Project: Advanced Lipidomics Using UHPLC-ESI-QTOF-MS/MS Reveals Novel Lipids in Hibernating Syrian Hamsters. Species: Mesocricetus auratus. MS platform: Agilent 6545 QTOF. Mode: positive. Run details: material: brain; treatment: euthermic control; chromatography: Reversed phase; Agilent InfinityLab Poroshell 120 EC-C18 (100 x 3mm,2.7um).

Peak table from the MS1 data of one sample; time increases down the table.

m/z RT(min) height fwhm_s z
857.757 15.24 2.7e3 9 1
873.730 15.24 2.7e3 9 1
866.982 15.24 7.9e2 192 -
852.800 15.26 6.9e3 9 1
629.502 15.26 7.9e2 126 -
463.317 15.27 1.2e3 347 -
185.013 15.32 2.5e3 335 -
784.981 15.34 9.5e2 309 -
184.170 15.36 4.0e3 383 -
242.974 15.37 8.5e2 226 -
138.128 15.39 6.4e3 379 -
421.362 15.41 1.1e3 347 -
154.141 15.41 8.7e2 174 -
676.984 15.41 8.1e2 210 -
388.317 15.42 1.2e3 351 -
126.111 15.46 2.7e3 365 -
300.202 15.46 2.0e3 372 -
172.115 15.47 1.2e3 338 -
393.008 15.47 9.4e2 210 -
364.342 15.51 9.2e2 323 -
300.289 15.52 8.8e2 28 -
933.860 15.56 8.1e2 25 1
357.147 15.57 1.4e3 348 -
239.022 15.57 1.1e3 278 -
447.346 15.57 1.1e3 345 -
366.996 15.59 8.0e2 318 -
907.843 15.61 2.7e3 19 1
380.337 15.61 2.0e3 428 -
327.381 15.61 1.2e3 352 -
123.091 15.61 7.7e2 28 -
866.812 15.62 1.0e3 26 -
129.109 15.62 9.3e2 328 -
516.420 15.62 7.6e2 279 -
108.081 15.64 7.8e2 110 -
476.306 15.67 2.3e3 391 -
881.564 15.71 1.1e3 342 -
851.815 15.71 8.8e2 9 1
976.973 15.74 8.5e2 11 1
284.331 15.76 4.1e3 439 -
391.351 15.76 1.8e3 367 -
465.388 15.76 1.1e3 103 -
138.091 15.76 8.1e2 170 -
110.084 15.77 1.1e3 78 -
493.420 15.79 7.7e2 318 -
399.356 15.82 8.8e2 166 -
882.568 15.82 7.8e2 309 -
295.011 15.84 2.4e3 339 -
493.025 15.89 9.1e2 293 -
589.530 15.91 9.4e2 311 -
578.987 15.92 1.4e3 333 -
480.989 15.94 1.3e3 310 -
132.138 15.94 8.2e2 240 -
947.874 15.97 3.2e3 9 1
906.849 15.97 1.2e3 11 1
251.185 15.97 7.6e2 26 -
591.023 15.99 1.2e3 300 -
585.477 15.99 1.0e3 347 -
880.832 16.01 7.0e3 8 1
283.175 16.01 2.8e3 387 -
901.762 16.02 3.0e3 9 1
885.787 16.02 2.9e3 9 1
284.993 16.02 2.1e3 332 -
392.990 16.06 9.0e2 88 -
400.344 16.07 1.1e3 141 -
509.020 16.07 9.8e2 302 -
465.030 16.07 7.7e2 304 -
361.366 16.07 7.6e2 18 -
436.999 16.09 1.7e3 296 -
435.379 16.09 1.6e3 410 -
256.977 16.11 1.0e3 316 -
309.228 16.11 7.7e2 75 -
171.156 16.16 2.2e3 363 -
241.039 16.21 3.0e3 340 -
285.335 16.22 1.1e3 270 -
279.158 16.22 8.9e2 98 -
107.967 16.27 1.1e3 107 -
935.874 16.31 2.0e3 23 1
242.007 16.31 1.1e3 232 -
452.993 16.31 1.0e3 319 -
188.965 16.31 7.7e2 285 -
894.845 16.32 1.0e3 20 -
116.107 16.34 8.2e2 32 -
213.045 16.37 1.4e3 338 -
608.385 16.37 1.0e3 348 -
327.201 16.39 1.4e3 391 -
961.891 16.40 8.5e2 27 1
112.095 16.42 2.0e3 368 -
140.126 16.42 1.7e3 367 -
185.168 16.44 9.9e2 153 -
355.368 16.44 8.8e2 281 -
421.004 16.45 1.9e3 333 -
323.043 16.47 8.0e2 297 -
506.390 16.49 1.4e3 363 -
399.022 16.52 9.4e2 277 -
172.096 16.52 7.6e2 192 -
449.395 16.54 1.1e3 353 -
131.006 16.60 2.0e3 320 -
607.018 16.60 1.0e3 237 -
562.992 16.62 1.9e3 323 -
226.990 16.65 1.4e3 79 -
336.311 16.65 8.6e2 307 -
356.333 16.67 1.0e3 195 -
392.288 16.69 1.0e3 350 -
419.315 16.70 1.0e3 334 -
409.372 16.70 8.9e2 81 -
372.322 16.72 8.8e2 176 -
100.112 16.77 1.5e3 292 -
339.001 16.77 1.4e3 314 -
326.378 16.80 4.3e3 429 -
169.133 16.84 9.1e2 139 -
184.979 16.84 8.9e2 54 -
519.002 16.85 9.3e2 291 -
365.105 16.90 8.4e2 124 -
929.793 16.92 3.6e3 9 1
181.170 16.92 8.9e2 60 -
908.864 16.94 6.5e3 10 1
913.819 16.94 3.4e3 10 1
157.170 16.94 2.4e3 364 -
464.994 16.94 1.9e3 321 -
110.084 16.94 1.1e3 109 -
226.992 16.95 1.0e3 9 -
268.300 16.97 9.4e2 69 -
128.126 16.99 1.2e3 8 -
623.012 16.99 7.8e2 293 -
621.520 16.99 7.8e2 126 -
975.906 17.04 7.9e2 26 -
465.387 17.04 7.7e2 38 -
242.284 17.10 1.2e3 354 -
461.286 17.14 7.7e2 187 -
159.037 17.15 1.5e3 343 -
313.024 17.15 1.1e3 193 -
226.988 17.17 1.2e3 28 -
377.014 17.17 9.7e2 328 -
658.510 17.19 2.0e3 407 -
116.107 17.19 8.2e2 50 -
244.955 17.20 1.3e3 337 -
311.007 17.20 9.8e2 82 -
114.111 17.22 1.8e3 385 -
312.362 17.25 1.0e3 343 -
963.905 17.29 2.0e3 26 1
922.877 17.29 9.8e2 15 1
227.001 17.32 1.0e3 11 -
133.086 17.32 8.3e2 179 -
432.280 17.39 2.7e3 439 -
296.295 17.45 9.1e2 270 -
305.303 17.47 3.3e3 415 -
101.107 17.49 2.4e3 375 -
465.387 17.50 9.2e2 29 -
323.163 17.54 8.6e2 30 -
325.227 17.59 9.5e2 148 -
534.996 17.59 7.6e2 297 -
117.147 17.64 7.8e2 142 -
128.126 17.70 1.1e3 5 -
198.993 17.74 1.4e3 305 -
256.998 17.75 1.8e3 334 -
243.978 17.75 1.2e3 132 -
152.107 17.75 1.2e3 32 -
977.920 17.89 1.4e3 13 1
226.990 17.89 1.2e3 27 -
169.170 17.92 1.5e3 92 -
686.982 17.94 1.1e3 285 -
477.311 17.94 7.7e2 54 -
104.992 17.95 6.1e3 360 -
186.995 17.95 3.0e3 352 -
448.999 17.95 2.7e3 300 -
269.035 17.95 2.7e3 344 -
546.997 17.95 2.5e3 312 -
405.009 17.95 2.0e3 205 -
670.988 17.95 1.9e3 40 -
323.007 17.95 1.8e3 298 -
351.001 17.95 1.8e3 82 -
768.986 17.95 1.5e3 81 -
644.995 17.95 1.3e3 306 -
588.985 17.95 1.3e3 19 -
629.000 17.95 1.1e3 131 -
503.007 17.95 8.7e2 115 -
531.002 17.97 3.4e3 11 -
433.005 17.97 3.1e3 5 -
515.007 17.97 2.2e3 5 -
572.990 17.97 2.0e3 7 -
654.993 17.97 1.7e3 12 -
556.996 17.97 1.5e3 6 -
752.990 17.97 1.4e3 13 -
638.999 17.97 1.4e3 5 -
736.998 17.97 9.7e2 5 -
474.993 17.97 7.6e2 12 -
228.983 17.99 2.7e3 171 -
392.990 17.99 1.9e3 6 -
352.975 17.99 1.5e3 4 -
104.107 17.99 1.4e3 10 -
188.968 18.00 1.9e3 4 -
242.977 18.00 1.2e3 5 -
844.606 18.02 5.3e3 6 1
818.591 18.02 4.6e3 6 1
846.619 18.02 2.4e3 5 1
840.573 18.02 1.1e3 4 -
872.638 18.02 1.1e3 6 1
395.411 18.02 9.3e2 5 -
105.954 18.02 8.6e2 9 -
858.621 18.02 8.5e2 5 -
